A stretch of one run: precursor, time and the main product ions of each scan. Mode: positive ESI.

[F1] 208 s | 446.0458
Ion m/z: 176.9303,208.0054,222.9747,247.9826,249.9741,264.0009,310.9908,361.0302,423.0304,446.0466
norm. int.: 20,24,100,21,25,18,43,18,27,28

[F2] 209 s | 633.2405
Ion m/z: 106.9983,180.0146,189.0691,201.1020,297.0935,299.0363,307.1108,309.1266,319.1439,333.1266
norm. int.: 27,29,21,100,29,10,17,11,35,10

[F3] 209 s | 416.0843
Ion m/z: 287.0789,304.0813,305.0896,306.0927,323.1001,349.0791,392.0821,393.0689,394.0729,416.0847
norm. int.: 16,12,100,11,22,8,10,82,11,53

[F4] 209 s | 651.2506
Ion m/z: 106.9983,180.0145,189.0690,201.1020,202.1055,297.0934,307.1108,309.1264,319.1438,320.1471
norm. int.: 30,32,27,100,8,38,23,21,47,7

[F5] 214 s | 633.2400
Ion m/z: 106.9983,148.0426,180.0146,189.0690,201.1020,202.1055,297.0934,307.1107,309.1266,319.1437
norm. int.: 28,7,28,25,100,7,24,15,17,35

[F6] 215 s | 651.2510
Ion m/z: 106.9982,174.0582,180.0145,189.0690,201.1020,202.1056,297.0934,307.1107,309.1263,319.1438
norm. int.: 28,7,33,25,100,7,34,20,20,43

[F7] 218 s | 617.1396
Ion m/z: 153.9989,160.0425,162.0218,164.0374,176.0704,177.9989,217.0640,237.0360,241.0308,283.0414
norm. int.: 10,30,56,22,10,12,12,26,9,100

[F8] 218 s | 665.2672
Ion m/z: 106.9983,136.0754,180.0146,189.0691,201.1020,202.1053,297.0934,307.1108,309.1263,319.1438
norm. int.: 30,6,32,30,100,7,38,25,24,45

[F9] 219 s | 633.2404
Ion m/z: 106.9983,180.0146,189.0690,201.1020,202.1055,297.0934,307.1108,309.1265,319.1438,333.1266
norm. int.: 29,34,28,100,8,35,19,8,34,8

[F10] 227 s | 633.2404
Ion m/z: 106.9983,148.0426,180.0146,189.0690,201.1020,202.1055,297.0935,307.1106,309.1266,319.1438
norm. int.: 30,7,31,17,100,8,29,12,10,30

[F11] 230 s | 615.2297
Ion m/z: 106.9983,148.0426,180.0146,189.0691,201.1020,202.1054,297.0933,307.1110,319.1436,320.1473
norm. int.: 28,5,33,9,100,7,26,7,25,4

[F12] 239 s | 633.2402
Ion m/z: 106.9983,148.0425,180.0145,189.0690,201.1020,202.1054,297.0934,307.1107,319.1437,320.1471
norm. int.: 29,7,32,7,100,8,31,6,28,4

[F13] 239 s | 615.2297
Ion m/z: 106.9982,148.0424,180.0145,189.0690,201.1019,202.1055,297.0934,307.1107,319.1437,320.1471
norm. int.: 29,6,32,8,100,9,27,6,27,3

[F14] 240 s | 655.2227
Ion m/z: 199.0838,253.1309,254.1351,319.0753,327.1316,359.1362,360.1397,376.1628,478.1427,655.2228
norm. int.: 12,69,7,5,8,100,17,8,5,23

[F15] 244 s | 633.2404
Ion m/z: 106.9983,148.0425,180.0145,189.0690,201.1020,202.1055,297.0934,307.1107,319.1438,320.1474
norm. int.: 29,7,37,8,100,8,37,7,31,5

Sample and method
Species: Mus musculus
MS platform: Q Exactive
Extract: methanol-water (1:1), C18 fractions
Material: primary neuronal culture
Method: Q Exactive, C18 reverse phase, ESI positive, data-dependent MS/MS
Dataset: Mice neuronal culture C18-collected fractions
